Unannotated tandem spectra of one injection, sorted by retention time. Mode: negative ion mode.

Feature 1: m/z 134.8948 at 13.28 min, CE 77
**small (up to 25%)** 99.926 50.925
**large (over 25%)** 134.895

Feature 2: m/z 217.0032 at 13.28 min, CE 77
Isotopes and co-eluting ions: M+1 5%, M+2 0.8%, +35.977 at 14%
**small (up to 25%)** 217.005 113.870
**large (over 25%)** 59.014 174.993

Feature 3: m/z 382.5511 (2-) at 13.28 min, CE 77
**large (over 25%)** 134.047 229.456 303.730 339.079 167.506 93.799

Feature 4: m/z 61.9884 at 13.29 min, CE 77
**small (up to 25%)** 45.994
**large (over 25%)** 61.988

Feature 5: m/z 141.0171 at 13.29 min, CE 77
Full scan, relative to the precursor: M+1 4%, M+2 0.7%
**large (over 25%)** 59.014

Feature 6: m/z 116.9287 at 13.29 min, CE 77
**small (up to 25%)** 73.030
**large (over 25%)** 116.929 99.926

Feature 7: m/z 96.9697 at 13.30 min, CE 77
**large (over 25%)** 78.959 96.970

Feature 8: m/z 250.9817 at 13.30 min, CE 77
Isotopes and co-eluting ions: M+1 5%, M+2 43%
**large (over 25%)** 68.051 90.028 238.864 194.119 178.987 164.818 73.984 195.854 55.978 51.056 175.880 138.136 196.137 138.899 53.894 113.005 144.950 56.058 51.000 223.051 182.781 106.048 208.933 185.231 192.027 96.055 183.054 198.089

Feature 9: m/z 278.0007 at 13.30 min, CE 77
**large (over 25%)** 61.988 159.168 80.025 72.013

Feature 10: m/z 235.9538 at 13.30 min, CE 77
**large (over 25%)** 59.014 64.909 116.647 63.180 210.698 149.111

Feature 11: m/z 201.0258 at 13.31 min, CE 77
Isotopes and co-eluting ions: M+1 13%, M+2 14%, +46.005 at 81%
**small (up to 25%)** 201.026 105.767 110.933 165.765
**large (over 25%)** 59.014

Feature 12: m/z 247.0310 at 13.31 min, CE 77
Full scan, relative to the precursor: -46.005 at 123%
**small (up to 25%)** 219.863 112.971
**large (over 25%)** 77.011 124.020 64.953

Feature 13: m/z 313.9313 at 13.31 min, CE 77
**small (up to 25%)** 100.014 227.213 221.052
**large (over 25%)** 61.988

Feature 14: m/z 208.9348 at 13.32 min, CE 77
**large (over 25%)** 121.789

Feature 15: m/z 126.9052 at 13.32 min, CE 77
**small (up to 25%)** 59.014 60.078 67.928
**large (over 25%)** 126.905 44.998

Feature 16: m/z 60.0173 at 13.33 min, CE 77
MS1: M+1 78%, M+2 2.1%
**large (over 25%)** 60.017

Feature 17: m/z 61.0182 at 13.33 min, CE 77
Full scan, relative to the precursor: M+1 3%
**large (over 25%)** 61.018

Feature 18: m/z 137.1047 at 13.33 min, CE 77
**small (up to 25%)** 76.970 94.981 127.115
**large (over 25%)** 137.105 99.926

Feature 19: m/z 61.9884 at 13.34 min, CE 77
**small (up to 25%)** 45.994
**large (over 25%)** 61.988

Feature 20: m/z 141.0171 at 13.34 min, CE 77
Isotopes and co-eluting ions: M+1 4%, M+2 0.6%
**large (over 25%)** 59.014

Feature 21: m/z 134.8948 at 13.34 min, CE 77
**small (up to 25%)** 99.926 99.827 46.534
**large (over 25%)** 134.895

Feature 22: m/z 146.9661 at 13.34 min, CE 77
**small (up to 25%)** 129.020 45.994 85.030 103.040 57.035 45.022
**large (over 25%)** 61.989

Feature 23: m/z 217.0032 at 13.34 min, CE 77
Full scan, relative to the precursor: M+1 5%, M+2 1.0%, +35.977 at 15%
**small (up to 25%)** 190.798 108.048
**large (over 25%)** 59.014 174.993

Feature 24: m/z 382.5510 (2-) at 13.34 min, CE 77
**large (over 25%)** 134.048 702.926 148.891

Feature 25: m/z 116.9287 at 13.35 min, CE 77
**small (up to 25%)** 73.030
**large (over 25%)** 116.929 99.926

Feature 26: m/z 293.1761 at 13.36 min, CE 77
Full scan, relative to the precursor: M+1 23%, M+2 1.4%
**small (up to 25%)** 274.882 93.860 85.881
**large (over 25%)** 221.155 236.104 220.147

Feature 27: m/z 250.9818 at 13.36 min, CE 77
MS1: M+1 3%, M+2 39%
**large (over 25%)** 236.239 207.217 249.107 79.968 165.795 55.896 70.099 104.854 192.987 179.065 149.873 141.889 124.030 116.142 66.067 203.063 135.919 214.941 78.885 147.990 197.989 58.955 152.961

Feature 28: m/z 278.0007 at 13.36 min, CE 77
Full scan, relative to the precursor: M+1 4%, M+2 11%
**large (over 25%)** 198.916 63.598 250.820 95.901 113.533 65.689 144.246 147.482 54.418

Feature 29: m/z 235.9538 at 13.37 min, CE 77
**large (over 25%)** 59.014 94.987 71.011 66.096

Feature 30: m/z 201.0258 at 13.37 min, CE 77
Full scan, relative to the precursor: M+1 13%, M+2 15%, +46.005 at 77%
**small (up to 25%)** 157.037 110.094
**large (over 25%)** 59.014

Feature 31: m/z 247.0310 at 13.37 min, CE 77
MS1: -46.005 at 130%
**small (up to 25%)** 64.953 145.107 76.109
**large (over 25%)** 124.020 77.011 90.032

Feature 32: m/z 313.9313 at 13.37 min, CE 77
**small (up to 25%)** 73.943 100.048 124.338 116.460 63.846 50.830
**large (over 25%)** 61.988

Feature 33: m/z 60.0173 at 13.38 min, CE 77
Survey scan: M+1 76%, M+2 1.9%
**large (over 25%)** 60.017

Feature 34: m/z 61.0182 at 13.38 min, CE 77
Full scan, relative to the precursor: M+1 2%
**large (over 25%)** 61.018

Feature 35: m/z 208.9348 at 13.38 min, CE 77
**large (over 25%)** 164.405 96.566 105.511 176.536 118.822 175.753 92.770 49.297

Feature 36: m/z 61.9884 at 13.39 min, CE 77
**small (up to 25%)** 45.994
**large (over 25%)** 61.988

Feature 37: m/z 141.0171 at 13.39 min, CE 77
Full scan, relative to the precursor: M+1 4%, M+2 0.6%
**large (over 25%)** 59.014

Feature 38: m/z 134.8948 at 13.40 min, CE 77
**small (up to 25%)** 99.926 47.967
**large (over 25%)** 134.895

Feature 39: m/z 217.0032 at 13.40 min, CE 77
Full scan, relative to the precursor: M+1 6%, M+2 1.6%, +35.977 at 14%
**small (up to 25%)** 217.003 50.903
**large (over 25%)** 59.014 174.993

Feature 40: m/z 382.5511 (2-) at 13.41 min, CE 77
**large (over 25%)** 134.047 101.081 759.102 86.146

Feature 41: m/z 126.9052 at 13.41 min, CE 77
**small (up to 25%)** 59.014 121.994
**large (over 25%)** 126.905 44.998

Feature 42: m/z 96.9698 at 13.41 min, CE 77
**small (up to 25%)** 76.970 95.095
**large (over 25%)** 78.959 96.970 79.957

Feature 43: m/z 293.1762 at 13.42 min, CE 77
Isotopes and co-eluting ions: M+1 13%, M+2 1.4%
**small (up to 25%)** 71.014 80.116 192.117 94.025 251.292
**large (over 25%)** 221.155 236.105 220.147

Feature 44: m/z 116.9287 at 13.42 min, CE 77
**small (up to 25%)** 73.030
**large (over 25%)** 116.929 99.926

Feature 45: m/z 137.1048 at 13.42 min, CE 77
**large (over 25%)** 137.105 99.926

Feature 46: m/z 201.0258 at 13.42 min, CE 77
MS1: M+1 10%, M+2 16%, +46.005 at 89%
**small (up to 25%)** 157.036 87.672 75.226 79.491 47.910 72.295
**large (over 25%)** 59.014

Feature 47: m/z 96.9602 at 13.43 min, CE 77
**small (up to 25%)** 79.958
**large (over 25%)** 96.960 78.959

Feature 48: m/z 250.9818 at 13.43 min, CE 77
**large (over 25%)** 54.287 188.985 198.861

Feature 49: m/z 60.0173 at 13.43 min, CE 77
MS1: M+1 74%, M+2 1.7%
**large (over 25%)** 60.017

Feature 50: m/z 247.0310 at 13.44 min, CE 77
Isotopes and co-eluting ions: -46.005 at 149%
**large (over 25%)** 124.020 77.011 64.953 97.858

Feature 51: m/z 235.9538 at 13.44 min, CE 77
**large (over 25%)** 59.014 142.013 76.855 225.694 192.622 109.032 55.225 70.537 65.681

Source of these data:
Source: Escherichia coli
Acquired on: Thermo Orbitrap Exploris 240
Time: 2 h
Material: bacterial cell pellet
Dose: 4x MIC
Strain: clinical isolate
Project: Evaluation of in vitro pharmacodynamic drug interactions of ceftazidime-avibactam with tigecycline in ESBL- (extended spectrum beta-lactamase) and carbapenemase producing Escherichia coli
